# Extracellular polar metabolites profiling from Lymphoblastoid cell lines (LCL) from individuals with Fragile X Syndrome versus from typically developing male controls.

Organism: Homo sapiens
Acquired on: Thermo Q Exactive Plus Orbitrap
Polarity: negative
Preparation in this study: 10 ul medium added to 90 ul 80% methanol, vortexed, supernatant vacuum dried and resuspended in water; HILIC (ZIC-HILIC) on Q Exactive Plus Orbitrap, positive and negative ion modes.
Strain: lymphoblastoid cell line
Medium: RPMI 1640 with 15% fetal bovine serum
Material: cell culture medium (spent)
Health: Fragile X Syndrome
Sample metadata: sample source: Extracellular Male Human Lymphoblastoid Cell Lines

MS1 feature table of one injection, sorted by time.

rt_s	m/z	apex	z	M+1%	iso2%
482	216.089	2.6e5	-	-	-
482	146.071	2.6e5	-	-	-
482	119.024	2.6e5	-	-	-
482	137.035	2.6e5	-	-	-
482	146.035	2.5e5	-	-	-
482	225.089	2.4e5	-	-	-
482	210.078	2.3e5	-	-	-
482	133.040	2.3e5	-	-	-
482	190.073	2.2e5	-	-	-
482	184.062	2.2e5	-	-	-
482	116.024	2.2e5	-	-	-
482	158.046	2.1e5	-	-	-
482	214.073	2.1e5	-	-	-
482	213.089	2.0e5	-	-	-
482	138.066	2.0e5	-	-	-
482	317.024	1.8e5	1	15	9
482	161.082	1.7e5	-	-	-
482	150.030	1.7e5	-	-	-
482	191.056	1.7e5	-	-	-
482	160.062	1.7e5	-	-	-
482	120.019	1.7e5	-	-	-
482	185.082	1.6e5	-	-	-
482	156.056	1.6e5	-	-	-
482	196.062	1.6e5	-	-	-
482	135.055	1.6e5	-	-	-
482	201.077	1.6e5	-	-	-
482	212.094	1.6e5	-	-	-
482	123.019	1.5e5	-	-	-
482	108.055	1.5e5	-	-	-
482	204.088	1.5e5	-	-	-
482	138.030	1.4e5	-	-	-
482	183.067	1.4e5	-	-	-
482	119.060	1.4e5	-	-	-
482	174.066	1.4e5	-	-	-
482	174.077	1.4e5	-	-	-
482	243.100	1.4e5	-	-	-
482	155.035	1.3e5	-	-	-
482	164.082	1.3e5	-	-	-
482	166.061	1.3e5	-	-	-
482	169.051	1.3e5	-	-	-
482	164.045	1.3e5	-	-	-
482	199.073	1.2e5	-	-	-
482	211.073	1.2e5	-	-	-
482	326.188	1.2e5	1	20	-
482	165.077	1.2e5	-	-	-
482	191.093	1.2e5	-	-	-
482	139.050	1.2e5	-	-	-
482	158.035	1.2e5	-	-	-
482	255.100	1.2e5	-	-	-
482	96.055	1.1e5	-	-	-
482	232.083	1.1e5	-	-	-
482	158.071	1.1e5	-	-	-
482	213.077	1.1e5	-	-	-
482	199.062	1.0e5	-	-	-
482	203.093	9.4e4	-	-	-
482	126.028	8.7e4	-	-	-
482	224.093	8.6e4	-	-	-
482	217.083	8.5e4	-	-	-
482	252.100	8.2e4	-	-	-
482	185.046	8.0e4	-	-	-
482	223.073	7.8e4	-	-	-
482	296.966	7.6e4	-	-	-
482	168.040	7.0e4	-	-	-
482	253.084	6.9e4	-	-	-
482	269.115	6.7e4	-	-	-
482	219.088	6.3e4	-	-	-
482	230.068	6.3e4	-	-	-
482	176.082	6.0e4	-	-	-
482	112.998	6.0e4	-	-	-
482	220.083	5.9e4	-	-	-
482	215.093	5.2e4	-	-	-
482	277.033	5.1e4	-	-	-
482	240.100	5.0e4	-	-	-
482	238.084	4.9e4	-	-	-
482	118.979	4.8e4	-	-	-
482	241.120	4.4e4	-	-	-
482	134.912	4.4e4	-	-	-
482	160.892	4.3e4	-	-	-
482	230.012	4.5e4	-	-	-
483	339.200	1.7e5	-	-	-
483	293.176	1.6e5	-	-	-
483	224.053	1.2e5	-	-	-
483	144.037	6.4e4	-	-	-
483	221.154	4.6e4	-	-	-
484	486.999	3.7e5	1	17	40
484	162.048	3.3e5	-	-	-
484	162.076	2.9e5	-	-	-
484	118.926	1.9e5	-	-	-
484	283.102	1.9e5	-	-	-
484	283.113	1.6e5	-	-	-
484	261.979	1.6e5	-	-	-
484	141.018	1.4e5	-	-	-
484	151.983	1.4e5	-	-	-
484	417.188	1.1e5	-	-	-
484	334.126	1.1e5	-	-	-
484	212.065	1.0e5	-	-	-
484	135.970	1.0e5	-	-	-
484	144.065	9.3e4	-	-	-
484	312.172	9.1e4	-	-	-
484	349.161	5.2e4	-	-	-
484	282.065	4.9e4	-	-	-
484	245.991	4.9e4	-	-	-
485	401.075	1.2e5	-	-	-
486	211.082	4.0e5	-	-	-
486	159.029	2.2e5	-	-	-
486	197.021	1.5e5	-	-	-
486	365.090	1.4e5	-	-	-
486	482.999	1.4e5	-	-	-
486	169.097	1.4e5	-	-	-
486	176.038	9.7e4	-	-	-
486	226.073	9.2e4	-	-	-
486	229.987	8.1e4	-	-	-
486	247.058	7.5e4	-	-	-
486	341.040	7.0e4	-	-	-
486	257.115	6.6e4	-	-	-
486	222.078	6.2e4	-	-	-
486	282.111	5.4e4	-	-	-
486	328.117	5.2e4	-	-	-
486	360.011	5.0e4	-	-	-
486	424.032	2.6e5	1	24	4
486	387.165	6.9e4	-	-	-
486	387.152	5.4e4	-	-	-
487	310.125	3.2e5	1	14	-
487	220.101	2.9e5	1	8	-
487	155.064	2.6e5	-	-	-
487	318.096	1.8e5	-	-	-
487	486.000	1.7e5	-	-	-
487	227.992	1.6e5	-	-	-
487	265.148	1.2e5	-	-	-
487	268.104	1.2e5	-	-	-
487	298.102	1.1e5	-	-	-
487	72.016	1.1e5	-	-	-
487	228.990	1.1e5	-	-	-
487	178.061	8.9e4	-	-	-
487	184.960	7.0e4	-	-	-
487	239.114	6.3e4	-	-	-
487	224.065	5.9e4	-	-	-
487	132.037	4.9e4	-	-	-
487	229.976	4.7e4	-	-	-
487	402.078	4.4e4	-	-	-
487	237.124	3.9e5	1	19	-
487	311.169	3.2e5	-	-	-
487	484.999	2.5e5	-	-	-
487	359.120	2.3e5	-	-	-
487	242.080	1.4e5	-	-	-
487	398.135	1.0e5	-	-	-
487	383.065	6.3e4	-	-	-
489	399.131	3.4e5	1	17	-
489	72.992	2.6e5	-	-	-
489	484.000	2.5e5	-	-	-
489	481.001	2.2e5	1	16	-
489	141.018	1.9e5	-	-	-
489	256.095	1.4e5	-	-	-
489	146.056	1.1e5	-	-	-
489	269.088	1.0e5	-	-	-
489	304.071	7.9e4	-	-	-
489	110.974	6.4e4	-	-	-
489	221.012	6.2e4	-	-	-
489	156.065	5.6e4	-	-	-
489	126.018	5.4e4	-	-	-
490	100.932	3.4e5	-	-	-
490	83.012	2.9e5	-	-	-
490	129.018	2.5e5	-	-	-
490	97.028	2.3e5	-	-	-
490	445.083	2.1e5	-	-	-
490	385.116	1.2e5	-	-	-
490	170.996	9.0e4	-	-	-
490	370.113	8.7e4	-	-	-
490	128.070	7.3e4	-	-	-
490	103.039	5.5e4	-	-	-
490	140.070	5.5e4	-	-	-
490	241.094	4.6e4	-	-	-
490	221.067	4.4e4	-	-	-
490	357.152	7.5e4	1	15	-
490	444.086	5.6e4	-	-	-
491	95.012	3.9e5	-	-	-
491	99.007	3.0e5	-	-	-
491	73.028	2.7e5	-	-	-
491	346.056	2.5e5	1	12	-
491	111.007	2.5e5	-	-	-
491	177.040	1.7e5	-	-	-
491	367.081	1.4e5	1	14	-
491	297.153	1.2e5	1	18	-
491	123.008	1.1e5	-	-	-
491	402.165	1.0e5	1	11	-
491	205.052	9.2e4	-	-	-
491	205.035	9.1e4	-	-	-
491	227.104	8.7e4	-	-	-
491	403.102	7.8e4	-	-	-
492	276.987	2.4e5	1	7	8
492	466.165	5.5e4	-	-	-
493	145.055	4.0e5	-	-	-
493	322.113	1.3e5	-	-	-
493	239.064	1.2e5	-	-	-
493	300.120	1.1e5	-	-	-
493	280.979	1.1e5	-	-	-
493	335.095	9.6e4	1	21	-
493	110.071	8.4e4	-	-	-
493	217.072	7.1e4	-	-	-
493	535.157	7.0e4	-	-	-
493	213.078	6.7e4	-	-	-
493	139.003	6.2e4	-	-	-
493	340.203	5.1e4	-	-	-
493	427.072	4.6e4	-	-	-
493	303.982	4.5e4	-	-	-
494	86.023	2.9e5	-	-	-
494	555.154	2.7e5	-	-	-
494	187.072	2.1e5	-	-	-
494	87.044	1.8e5	-	-	-
494	165.018	1.8e5	-	-	-
494	134.071	1.5e5	-	-	-
494	554.158	1.2e5	-	-	-
494	191.056	1.2e5	-	-	-
494	94.003	1.1e5	-	-	-
494	280.986	1.0e5	-	-	-
494	225.061	1.0e5	-	-	-
494	168.040	9.7e4	-	-	-
494	97.057	8.5e4	-	-	-
494	102.026	8.5e4	-	-	-
494	145.042	8.1e4	-	-	-
494	261.003	6.4e4	-	-	-
494	98.035	6.3e4	-	-	-
494	358.046	5.4e4	-	-	-
494	385.092	5.0e4	-	-	-
494	185.117	4.7e4	-	-	-
494	390.037	4.5e4	-	-	-
495	242.960	1.3e5	-	-	-
496	218.067	3.4e5	-	-	-
496	79.956	2.3e5	-	-	-
496	304.978	2.0e5	-	-	-
496	381.085	5.6e4	-	-	-
496	432.129	4.5e4	-	-	-
496	382.104	3.4e5	-	-	-
496	495.164	1.5e5	1	21	7
496	494.167	4.4e4	-	-	-
497	493.120	2.8e5	-	-	-
497	481.164	2.6e5	-	-	-
497	110.023	2.2e5	-	-	-
497	175.024	1.9e5	-	-	-
497	267.048	1.8e5	1	6	-
497	84.044	1.7e5	-	-	-
497	271.004	1.5e5	-	-	-
497	200.093	1.5e5	-	-	-
497	225.089	1.4e5	-	-	-
497	108.055	1.4e5	-	-	-
497	139.050	1.2e5	-	-	-
497	661.171	1.1e5	1	38	-
497	229.084	1.1e5	-	-	-
497	230.104	9.4e4	-	-	-
497	96.055	9.2e4	-	-	-
497	259.057	9.2e4	-	-	-
497	237.089	8.1e4	-	-	-
497	323.079	7.6e4	-	-	-
497	138.030	7.5e4	-	-	-
497	453.005	7.5e4	-	-	-
497	241.084	7.2e4	-	-	-
497	255.100	7.1e4	-	-	-
497	451.004	7.0e4	-	-	-
497	156.066	6.9e4	-	-	-
497	224.094	6.4e4	-	-	-
497	329.087	6.2e4	-	-	-
497	268.095	6.1e4	-	-	-
497	556.158	5.9e4	-	-	-
497	293.062	5.5e4	-	-	-
497	249.089	5.5e4	-	-	-
497	267.100	5.3e4	-	-	-
497	234.099	5.1e4	-	-	-
497	450.005	4.9e4	-	-	-
497	231.088	4.9e4	-	-	-
497	238.084	4.8e4	-	-	-
497	238.073	4.7e4	-	-	-
497	278.116	4.6e4	-	-	-
497	271.095	4.5e4	-	-	-
497	222.078	4.4e4	-	-	-
497	258.100	4.3e4	-	-	-
497	309.121	4.3e4	-	-	-
499	333.111	3.2e5	1	19	-
499	311.110	2.5e5	1	17	-
499	459.170	1.3e5	1	31	-
499	356.051	1.2e5	-	-	-
499	495.115	1.1e5	1	44	16
499	128.047	8.9e4	-	-	-
499	151.050	7.4e4	-	-	-
499	115.050	5.4e4	-	-	-
499	203.056	5.1e4	-	-	-
499	460.110	8.0e4	-	-	-
499	332.115	7.8e4	-	-	-
499	627.221	4.4e4	-	-	-
500	193.034	2.4e5	-	-	-
500	458.126	1.7e5	1	16	-
500	183.986	1.7e5	-	-	-
500	124.039	1.6e5	-	-	-
500	315.101	1.3e5	1	26	-
500	347.051	1.2e5	-	-	-
500	257.078	1.1e5	1	23	-
500	170.045	9.8e4	-	-	-
500	78.965	7.8e4	-	-	-
500	214.976	6.1e4	-	-	-
500	164.071	5.9e4	-	-	-
500	203.020	5.9e4	-	-	-
500	117.918	5.4e4	-	-	-
500	183.989	5.2e4	-	-	-
500	365.135	4.6e4	-	-	-
500	290.088	7.9e4	-	-	-
501	99.044	3.2e5	-	-	-
501	132.922	2.6e5	-	-	-
501	314.117	2.2e5	1	21	-
501	494.118	1.9e5	-	-	-
501	98.938	1.5e5	-	-	-
501	208.984	1.5e5	-	-	-
501	164.975	1.4e5	-	-	-
501	126.018	1.3e5	-	-	-
501	201.996	1.0e5	-	-	-
501	176.071	9.9e4	-	-	-
501	108.044	9.8e4	-	-	-
501	99.055	9.5e4	-	-	-
501	102.931	8.2e4	-	-	-
501	201.965	7.8e4	-	-	-
501	82.953	7.8e4	-	-	-
501	349.046	7.5e4	-	-	-
501	137.891	7.5e4	-	-	-
501	115.002	6.8e4	-	-	-
501	409.041	5.8e4	-	-	-
501	335.031	5.6e4	-	-	-
501	180.992	5.6e4	-	-	-
501	137.023	4.4e4	-	-	-
502	649.216	6.2e4	1	28	-
503	244.987	4.1e5	-	-	-
503	99.924	2.8e5	-	-	-
503	291.131	1.8e5	-	-	-
503	145.116	1.7e5	-	-	-
503	361.007	1.2e5	-	-	-
503	191.019	1.1e5	-	-	-
503	99.948	1.1e5	-	-	-
503	180.066	9.4e4	-	-	-
503	109.076	7.1e4	-	-	-
503	218.992	6.6e4	-	-	-
503	265.020	6.5e4	-	-	-
503	138.018	6.0e4	-	-	-
503	481.100	5.9e4	-	-	-
503	88.003	5.2e4	-	-	-
503	356.150	4.9e4	-	-	-
503	482.168	4.9e4	-	-	-
503	278.043	7.7e4	-	-	-
504	95.979	3.5e5	-	-	-
504	101.932	2.9e5	-	-	-
504	253.987	2.4e5	-	-	-
504	116.920	2.3e5	-	-	-
504	111.019	2.0e5	-	-	-
504	145.069	1.6e5	-	-	-
504	132.899	9.0e4	-	-	-
504	178.050	7.4e4	-	-	-
504	145.085	5.3e4	-	-	-
504	248.581	5.1e4	-	-	-
504	647.155	5.6e4	1	44	43
506	452.096	3.8e5	1	25	8
506	467.149	1.5e5	1	15	-
506	108.038	1.4e5	-	-	-
506	479.104	1.3e5	-	-	-
506	333.035	1.2e5	-	-	-
506	200.056	1.2e5	-	-	-
506	293.099	9.9e4	1	8	-
506	480.103	6.8e4	-	-	-
506	277.115	6.1e4	-	-	-
506	103.039	5.7e4	-	-	-
506	141.066	5.0e4	-	-	-
506	445.154	4.6e4	-	-	-
506	266.088	4.5e4	-	-	-
506	139.014	4.5e4	-	-	-
506	487.178	1.0e5	-	-	-
506	319.027	9.1e4	-	-	-
506	635.200	4.3e4	-	-	-
507	204.976	1.5e5	-	-	-
507	188.056	1.5e5	-	-	-
507	188.103	1.1e5	-	-	-
507	132.042	8.4e4	-	-	-
507	206.971	7.5e4	-	-	-
507	117.054	5.6e4	-	-	-
509	168.970	4.0e5	-	-	-
509	99.924	2.5e5	-	-	-
509	96.976	2.4e5	-	-	-
509	186.981	1.7e5	-	-	-
509	265.083	9.3e4	-	-	-
509	123.044	7.8e4	-	-	-
509	255.114	5.2e4	-	-	-
509	465.089	5.2e4	1	46	40
509	230.971	4.8e4	-	-	-
509	474.077	4.8e4	-	-	-
509	260.971	1.0e5	-	-	-
510	172.062	2.1e5	-	-	-
510	214.073	1.4e5	-	-	-
510	183.067	1.3e5	-	-	-
510	213.089	1.3e5	-	-	-
510	201.077	1.3e5	-	-	-
510	196.062	1.2e5	-	-	-
510	200.093	1.2e5	-	-	-
510	156.056	1.1e5	-	-	-
510	212.094	1.0e5	-	-	-
510	178.061	9.6e4	-	-	-
510	89.013	9.3e4	-	-	-
